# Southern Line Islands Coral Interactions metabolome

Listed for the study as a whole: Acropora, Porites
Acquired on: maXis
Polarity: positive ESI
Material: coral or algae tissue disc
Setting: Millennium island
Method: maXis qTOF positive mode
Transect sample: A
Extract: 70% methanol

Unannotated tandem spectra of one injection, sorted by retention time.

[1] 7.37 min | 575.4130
m/z	Int.
575.414	999
297.240	280
393.192	163
347.136	156
286.316	144
240.889	136
301.246	136
293.175	121
86.094	117
516.334	117
554.721	113
377.211	108
291.158	106
309.197	106
320.224	106
312.933	104
108.085	98
560.431	98
218.903	96
323.022	96
389.252	96
444.808	96
573.308	96
249.104	94
291.220	94
335.168	94
560.488	94
270.061	92
284.285	92
332.183	92
335.204	92
349.901	92
363.158	92
547.317	92
181.080	90
299.246	90

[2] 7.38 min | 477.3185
m/z	Int.
477.318	999
475.337	429
308.334	302
362.154	234
133.061	217
195.108	217
141.052	213
333.159	208
283.078	204
151.064	200
371.175	196
391.263	196
358.949	191
156.985	187
290.137	187
311.273	187
335.211	187
111.083	183
194.084	183
237.142	183
316.162	183
403.195	183
434.285	183
177.124	179
205.162	179
248.090	179
309.332	179
417.226	179
132.065	174
299.170	174
322.189	174
363.166	174
377.208	174
431.205	174
475.275	174
138.123	170

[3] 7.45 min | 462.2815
m/z	Int.
248.126	999
462.280	872
460.267	795
350.153	767
230.115	668
202.122	612
290.135	612
400.251	563
208.132	542
402.260	478
249.129	464
151.003	450
119.050	436
147.123	394
204.114	387
123.099	380
252.148	380
131.040	373
266.139	373
359.048	366
403.259	366
130.076	359
226.146	359
309.208	359
349.187	352
181.122	345
369.145	345
224.137	338
161.109	331
298.998	331
377.254	331
420.236	331
401.248	324
435.181	324
366.283	317
165.061	310

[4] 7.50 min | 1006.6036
m/z	Int.
376.245	999
374.300	705
377.247	222
376.315	214
373.181	193
375.248	134
378.228	126
374.172	105
377.328	101
375.311	98
316.219	76
375.189	75
380.299	70
374.237	69
379.275	68
379.189	65
371.263	64
507.273	64
376.018	62
377.687	61
391.236	61
594.358	61
363.159	59
377.154	59
378.190	58
222.768	57
379.313	57
58.053	55
378.254	55
349.142	54
704.494	54
339.136	52
653.332	52
121.100	51
654.352	51
347.188	50

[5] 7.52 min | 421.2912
m/z	Int.
403.283	999
419.279	848
161.137	516
251.150	516
208.143	500
385.279	476
386.272	468
336.196	460
404.283	452
387.145	444
357.266	428
419.318	428
303.111	404
250.146	396
295.177	396
108.077	380
121.103	380
171.086	380
310.170	380
253.065	373
257.150	373
321.233	373
310.123	365
139.977	357
176.147	357
181.089	357
419.345	357
153.047	349
268.149	349
309.133	349
119.087	341
157.097	341
177.107	341
362.351	341
209.080	325
327.200	325

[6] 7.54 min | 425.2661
m/z	Int.
109.100	999
250.134	602
110.976	534
207.131	445
107.092	431
389.265	410
181.086	397
358.230	390
219.139	383
141.152	376
219.106	370
221.188	363
276.094	363
121.057	349
135.117	349
133.099	342
210.970	342
312.257	342
404.271	342
130.044	335
379.287	335
134.104	329
161.131	329
348.280	329
255.131	322
125.997	315
326.225	315
345.307	315
207.057	308
229.121	308
123.088	301
145.109	301
163.073	301
175.079	301
239.171	301
253.102	301

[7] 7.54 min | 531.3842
m/z	Int.
531.384	999
529.351	239
244.991	194
474.324	191
227.058	188
288.151	188
342.204	184
363.253	184
445.375	184
182.987	181
134.976	177
161.130	174
443.403	174
238.173	170
181.049	167
218.176	167
231.046	167
294.165	167
104.107	164
475.284	164
281.110	160
239.138	153
331.165	153
418.280	153
442.741	153
177.131	150
207.059	150
319.185	150
529.274	150
154.996	147
249.108	147
233.123	143
279.198	143
377.138	143
452.265	143
497.262	143

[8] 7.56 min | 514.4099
m/z	Int.
342.261	999
343.260	564
398.321	564
230.137	531
286.200	497
402.280	363
303.076	268
210.161	263
276.196	263
303.186	263
251.097	253
419.152	239
333.185	225
311.252	220
231.136	215
341.163	215
231.088	210
267.084	210
298.341	210
344.265	210
403.267	210
457.230	210
234.952	205
207.065	201
202.052	196
286.929	196
358.169	196
378.283	196
224.125	191
448.257	191
475.310	191
486.145	191
258.271	186
261.165	186
401.319	186
235.136	182

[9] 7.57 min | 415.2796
m/z	Int.
415.279	999
413.315	906
347.196	759
171.117	746
243.141	706
411.175	693
163.149	679
109.100	653
165.084	626
253.059	613
200.133	599
113.057	586
302.209	586
211.114	573
181.019	559
224.161	559
255.045	559
98.096	546
277.173	546
303.211	546
138.039	533
205.108	533
283.125	533
357.236	533
174.126	519
337.189	519
362.332	519
235.862	506
376.126	506
386.448	506
184.076	493
274.129	493
110.100	480
187.113	480
348.194	480
138.137	466

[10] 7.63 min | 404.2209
m/z	Int.
149.128	999
317.169	752
224.045	717
151.108	623
317.080	599
347.207	599
168.146	564
402.240	564
99.046	552
213.041	552
249.098	552
245.121	541
149.094	517
342.167	517
267.067	505
120.081	493
213.161	493
159.117	482
302.204	482
404.225	482
153.141	470
275.172	470
291.121	470
137.100	458
161.045	458
168.105	458
315.154	458
127.123	446
105.073	435
317.200	435
208.060	423
237.056	423
93.070	411
229.098	411
266.122	411
288.803	411

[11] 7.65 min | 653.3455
m/z	Int.
347.195	999
653.343	887
348.198	569
388.246	436
286.307	433
635.331	419
341.180	268
377.264	242
375.296	200
575.318	186
594.304	186
347.396	180
536.282	171
95.052	168
371.177	168
576.312	165
609.358	165
547.107	162
332.154	156
374.311	153
377.226	153
234.157	150
531.323	150
610.332	147
163.065	144
408.701	144
237.116	141
283.152	141
529.391	141
562.301	141
283.188	139
534.304	139
103.017	136
319.174	136
342.176	136
382.666	136

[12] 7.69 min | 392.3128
m/z	Int.
262.176	999
390.257	223
303.182	161
285.172	159
149.023	148
263.240	144
191.109	135
263.178	133
267.156	133
289.213	122
332.219	122
168.087	114
214.071	114
125.054	112
304.193	110
321.211	110
154.068	107
165.082	107
236.156	107
149.126	105
155.085	105
133.103	103
164.100	103
239.043	103
179.054	101
335.223	101
338.913	101
171.098	99
372.910	99
189.013	97
150.022	95
199.039	95
211.048	95
303.139	95
390.186	95
169.108	92

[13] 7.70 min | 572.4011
m/z	Int.
341.172	999
233.173	875
175.133	837
186.119	761
447.288	714
389.245	704
323.189	685
308.142	647
505.343	638
313.201	609
301.201	590
157.110	580
418.264	580
179.104	561
223.054	561
389.315	561
269.111	523
371.290	523
563.380	523
286.308	504
508.985	495
569.361	495
198.156	485
300.169	485
313.937	485
176.136	476
490.979	476
566.777	476
173.117	457
382.211	457
483.218	457
306.133	447
137.102	438
263.159	438
291.216	438
349.257	438

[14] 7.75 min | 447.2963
m/z	Int.
445.329	999
445.293	988
429.298	978
430.297	736
333.271	694
159.041	610
359.183	599
215.071	547
123.077	536
283.159	536
296.134	536
279.171	526
374.268	526
410.166	526
286.315	505
101.057	494
145.102	494
387.324	494
431.200	484
244.091	473
389.230	473
335.186	463
307.147	452
385.189	452
177.120	442
264.116	442
292.161	442
411.284	442
201.091	431
311.143	431
218.085	421
275.198	421
285.185	421
341.173	421
415.127	421
279.061	410

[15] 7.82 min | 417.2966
m/z	Int.
275.165	999
415.232	999
99.890	859
153.054	859
184.038	812
215.173	812
401.199	796
225.094	780
362.223	765
185.079	718
187.149	718
331.229	718
379.003	718
138.132	702
186.999	702
293.128	702
109.099	687
283.185	687
369.206	687
415.271	687
95.083	671
351.212	671
60.954	656
156.975	656
179.138	656
364.361	656
137.130	624
295.162	624
343.180	624
157.104	609
161.126	609
245.027	609
388.226	609
193.098	593
256.949	593
335.189	593

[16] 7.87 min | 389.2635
m/z	Int.
351.218	999
224.119	666
135.085	646
343.192	636
120.077	617
171.049	578
367.202	568
191.005	558
119.045	509
153.018	509
211.100	490
269.145	480
277.176	470
327.149	470
289.172	460
95.084	450
162.984	450
164.065	450
175.888	450
204.977	450
218.117	450
302.200	450
149.017	441
263.208	441
175.110	431
193.050	431
215.121	431
241.211	421
263.098	421
295.218	421
163.981	411
299.153	411
344.193	411
135.050	401
345.196	401
162.108	392

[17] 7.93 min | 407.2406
m/z	Int.
278.094	999
405.243	924
407.239	861
366.226	712
267.126	659
368.197	659
254.120	627
405.337	617
121.025	606
133.096	595
127.076	584
266.063	574
309.324	574
165.073	563
171.966	563
173.093	553
179.149	553
281.350	553
349.261	531
404.239	531
119.080	510
157.053	510
259.113	500
124.123	478
208.100	478
329.182	478
344.195	478
259.283	468
63.024	457
97.065	457
150.026	457
238.111	457
265.111	457
279.104	457
305.277	457
331.233	457

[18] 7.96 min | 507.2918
m/z	Int.
507.293	999
197.079	837
505.333	710
239.087	644
504.334	440
179.071	378
505.400	366
445.322	347
237.130	340
236.125	324
417.345	320
335.142	309
395.161	309
181.118	285
337.156	285
447.270	285
444.307	278
227.058	235
340.094	231
180.078	228
388.309	220
220.759	216
234.148	216
207.102	212
113.057	208
143.109	208
349.216	208
430.287	204
161.059	201
249.095	201
279.081	197
135.082	193
243.215	189
289.094	189
239.200	185
255.156	185

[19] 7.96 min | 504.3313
m/z	Int.
502.374	999
197.080	940
501.375	881
504.324	716
179.068	560
135.076	442
392.198	422
332.177	301
369.198	294
271.148	290
447.276	273
253.140	266
236.117	235
275.089	225
253.715	221
335.145	218
279.227	214
296.820	211
235.127	200
307.192	200
147.117	197
501.277	194
502.302	194
326.742	190
387.121	190
277.176	187
444.304	180
216.079	176
260.130	176
417.263	176
445.339	176
367.185	173
491.067	173
333.197	169
336.189	169
459.344	169

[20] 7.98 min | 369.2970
m/z	Int.
121.103	999
369.295	891
277.106	841
139.055	483
116.063	458
150.139	450
163.155	450
225.056	450
161.104	433
327.211	425
227.064	416
111.079	400
235.120	400
353.222	400
207.039	391
328.226	383
167.064	375
245.153	375
113.098	366
199.014	366
263.095	366
173.135	358
193.056	358
343.217	358
153.060	350
346.984	350
162.138	341
215.100	341
220.177	333
314.131	333
150.061	325
113.062	316
169.014	316
212.055	316
214.913	316
306.164	316

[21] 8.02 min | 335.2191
m/z	Int.
224.124	999
109.100	979
219.083	577
277.222	566
92.953	556
113.043	556
335.223	556
109.062	536
178.117	525
226.139	515
295.183	515
110.972	505
163.069	505
119.082	494
247.142	494
177.164	484
133.034	474
189.098	474
299.194	474
109.025	453
129.052	453
165.084	443
278.139	443
327.209	443
225.056	422
276.044	422
177.043	412
257.051	412
320.174	412
193.062	402
203.010	402
252.063	402
268.148	402
299.142	402
227.085	391
237.130	391

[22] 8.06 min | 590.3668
m/z	Int.
590.363	999
277.174	621
530.351	572
280.161	529
528.326	389
588.355	340
183.124	330
281.166	308
256.106	302
529.315	302
175.149	292
280.192	286
407.265	281
418.300	281
487.286	281
559.343	281
223.091	275
320.138	275
564.141	275
215.179	270
416.210	270
503.355	265
200.133	259
307.300	259
380.182	259
267.093	254
283.113	254
326.124	254
416.255	254
153.028	248
264.779	248
291.243	248
301.149	248
452.184	248
549.740	248
196.085	243

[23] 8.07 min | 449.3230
m/z	Int.
447.284	999
335.216	785
431.311	637
432.306	423
336.212	321
433.331	321
417.291	311
358.324	288
447.383	288
391.303	274
107.967	260
227.082	260
231.130	251
233.831	251
121.065	246
167.061	246
431.356	246
156.136	232
245.025	232
331.248	232
419.274	228
222.121	223
319.181	223
361.200	223
413.292	223
307.185	218
327.221	218
107.087	214
292.260	209
151.116	205
307.154	205
275.145	200
229.192	195
401.271	195
446.333	195
403.325	190

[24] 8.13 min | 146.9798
m/z	Int.
121.962	999
133.078	566
131.062	525
131.959	402
123.964	381
103.950	360
121.834	319
132.076	278

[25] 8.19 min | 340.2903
m/z	Int.
125.061	999
135.039	999
153.065	924
205.873	799
109.100	750
139.076	699
219.071	674
206.055	662
125.094	612
98.977	587
133.105	587
163.080	587
279.071	574
123.081	562
279.194	562
135.006	550
137.093	550
299.221	550
105.071	537
153.045	537
195.081	537
111.041	525
121.100	525
149.009	525
151.113	525
221.129	525
170.033	512
115.075	500
329.204	500
208.991	487
145.104	475
207.048	475
215.077	475
126.964	462
185.109	462
219.094	437

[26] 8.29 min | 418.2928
m/z	Int.
418.293	999
304.147	659
179.016	425
310.136	411
306.167	390
334.796	390
235.135	369
88.890	361
123.039	361
208.143	354
284.198	354
266.739	347
202.992	340
299.218	340
387.242	340
186.080	333
206.146	333
223.072	333
358.282	333
131.028	319
247.166	319
279.211	319
361.237	319
362.233	319
119.084	312
313.183	312
275.157	305
307.170	305
144.960	290
217.110	290
340.288	290
109.099	283
175.149	283
191.098	283
329.283	283
342.181	283

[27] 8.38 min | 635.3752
m/z	Int.
635.375	999
632.419	574
575.352	512
313.202	444
250.179	362
463.231	335
633.394	253
378.243	220
377.238	212
403.203	204
249.103	196
523.259	191
249.146	185
301.210	185
331.210	182
633.462	182
577.356	177
269.100	171
206.145	163
576.364	155
364.302	150
504.840	150
497.759	144
276.170	142
391.319	142
136.072	136
330.191	133
574.265	133
361.344	131
294.175	128
419.168	128
447.297	125
139.069	122
253.105	122
253.133	122
554.423	122

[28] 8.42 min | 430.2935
m/z	Int.
430.292	999
318.166	542
427.334	151
319.171	128
428.340	120
105.069	51
345.263	47
411.283	44
115.053	42
176.903	42
163.151	42
291.227	42
187.140	41
250.271	41
222.154	40
140.158	39
110.070	39
201.004	39
343.228	39
345.200	39
362.279	39
397.223	39
207.062	38
207.096	37
335.201	37
222.112	36
328.143	36
113.055	36
327.178	36
392.319	36
414.248	36
271.332	35
335.963	35
355.234	35
412.177	35
320.173	34

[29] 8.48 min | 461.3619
m/z	Int.
403.206	999
459.344	915
459.377	879
250.148	758
351.283	698
193.088	674
432.785	638
329.284	626
133.084	614
141.131	602
263.117	602
289.213	602
459.255	602
117.088	590
289.016	590
122.100	578
164.114	578
121.060	566
165.058	566
319.188	566
294.066	554
347.140	542
444.342	542
149.099	530
373.310	530
443.315	530
176.879	518
190.127	518
236.132	518
265.184	518
344.106	518
161.061	506
293.271	506
309.296	506
134.055	493
159.074	493

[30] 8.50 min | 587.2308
m/z	Int.
587.229	999
585.396	431
235.129	268
417.328	220
256.260	183
281.133	180
421.242	177
233.034	168
250.169	166
266.164	163
354.188	154
387.767	154
525.357	151
189.133	148
422.244	148
178.101	146
246.157	146
332.201	143
336.225	143
329.208	140
478.326	140
141.131	137
207.165	137
221.206	137
217.110	134
237.098	134
479.353	134
584.386	134
90.980	131
140.137	131
512.222	131
179.075	128
261.094	128
263.124	128
375.329	128
417.214	128

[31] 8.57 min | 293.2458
m/z	Int.
121.100	999
177.130	603
156.066	572
145.102	562
132.085	552
107.086	531
219.200	510
131.090	500
109.099	489
223.122	479
250.135	468
143.093	458
167.035	458
211.994	458
74.908	448
93.068	448
96.087	448
160.131	448
205.113	437
135.116	427
179.101	416
171.023	406
173.124	406
94.069	395
105.065	395
244.044	395
235.120	385
253.169	385
106.073	375
187.140	375
149.097	364
237.089	343
249.135	343
184.990	323
201.159	323
119.082	302

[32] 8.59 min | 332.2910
m/z	Int.
180.141	999
123.114	944
121.099	908
146.036	890
232.121	835
275.191	835
218.149	817
301.159	799
315.151	745
287.155	726
241.161	672
223.122	618
119.085	599
231.142	599
135.117	563
191.067	563
219.097	563
290.306	545
111.077	527
175.149	472
275.165	454
327.775	381
275.125	327
109.106	254
111.115	163

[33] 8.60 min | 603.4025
m/z	Int.
177.088	999
603.397	969
543.375	807
601.393	747
269.172	585
283.205	585
191.145	575
195.098	555
123.943	545
313.063	545
313.098	545
521.238	545
209.097	535
295.175	535
600.362	535
289.158	525
108.083	515
393.285	515
547.353	515
339.110	504
165.078	484
522.387	484
309.086	464
313.200	464
512.456	464
537.208	454
601.541	454
235.096	444
293.138	444
409.312	444
600.457	444
601.439	444
363.295	434
433.368	434
514.391	434
206.086	424

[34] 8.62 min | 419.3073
m/z	Int.
417.268	999
213.112	701
193.076	649
368.316	574
193.098	553
268.282	553
135.080	542
165.086	532
333.195	532
142.059	510
309.128	510
305.173	489
239.030	478
310.206	478
323.144	478
417.179	478
137.128	468
161.096	468
205.207	468
279.147	468
403.159	468
297.149	457
165.053	447
243.109	447
209.115	436
255.172	425
281.108	425
306.265	425
361.223	425
237.108	415
247.123	415
359.251	415
250.108	404
417.305	404
180.104	383
307.066	383

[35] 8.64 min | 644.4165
m/z	Int.
644.416	999
584.387	813
582.517	361
335.218	331
378.175	326
246.135	311
332.287	306
182.963	301
221.078	301
378.663	296
340.166	286
481.220	286
464.417	281
269.151	276
526.021	266
267.107	261
333.298	261
381.347	261
389.302	256
488.416	256
233.126	251
242.933	251
642.429	251
336.207	246
397.298	246
503.039	246
472.290	241
251.084	236
359.225	236
61.958	231
380.229	231
446.232	231
457.341	231
253.141	226
256.256	226
333.050	226

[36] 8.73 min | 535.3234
m/z	Int.
495.262	999
535.328	989
496.265	501
423.194	471
213.074	364
191.106	321
532.401	277
475.297	261
256.257	250
363.168	247
533.310	241
420.326	230
533.377	220
533.449	220
321.689	214
352.156	204
497.273	204
464.463	200
166.093	194
95.087	187
347.889	184
475.373	184
142.101	180
175.036	180
204.142	174
189.106	170
373.302	170
193.928	167
194.053	167
246.197	167
277.096	167
419.263	167
444.312	167
532.451	167
167.065	164
492.563	164

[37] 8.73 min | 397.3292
m/z	Int.
189.091	999
397.324	711
191.109	692
118.061	624
289.148	567
395.293	557
239.166	500
297.156	500
327.237	500
123.116	490
246.057	490
221.075	471
190.089	461
219.070	461
109.031	451
193.081	442
215.144	442
149.135	432
175.097	432
309.209	432
163.075	423
209.080	423
284.178	423
95.087	413
123.081	413
161.096	413
163.143	413
265.129	413
109.102	403
125.056	403
133.027	403
137.093	403
200.998	403
320.330	403
335.175	403
339.341	403

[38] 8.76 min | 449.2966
m/z	Int.
447.289	999
447.343	223
183.070	148
122.098	143
169.046	138
220.121	138
261.174	138
265.191	135
158.966	132
338.166	130
367.091	130
107.087	125
155.105	125
192.957	125
294.277	125
339.180	125
167.035	122
191.070	119
314.141	119
389.228	119
389.298	119
401.271	117
419.178	117
149.131	114
180.949	114
385.337	114
446.387	114
447.460	114
159.113	112
161.134	112
251.122	112
263.111	112
281.096	112
293.142	112
223.158	109
295.152	109

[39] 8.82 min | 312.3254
m/z	Int.
312.325	999
310.310	187
161.131	153
106.075	150
157.137	150
172.136	141
132.044	138
228.111	138
183.068	135
153.028	132
161.101	132
152.991	129
256.267	129
280.126	129
112.992	126
137.137	126
225.118	120
156.136	116
252.145	116
95.087	113
98.961	113
151.108	110
181.078	110
101.955	104
168.978	104
211.210	104
227.130	104
254.248	101
282.881	101
130.076	98
158.152	92
310.385	86
266.135	77
310.182	77
109.095	74
274.169	64

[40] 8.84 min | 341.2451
m/z	Int.
122.103	999
105.077	460
169.105	450
173.151	450
271.181	450
181.102	441
100.075	431
137.135	431
251.119	431
213.161	421
98.959	411
109.099	411
121.051	401
208.117	401
160.990	392
235.151	392
237.056	392
267.211	392
193.101	372
217.131	372
295.156	372
124.117	353
211.091	353
258.143	353
141.050	343
139.107	333
185.128	333
284.289	333
271.152	313
153.020	294
199.039	294
201.123	294
173.093	274
258.166	176
339.140	157
209.253	127
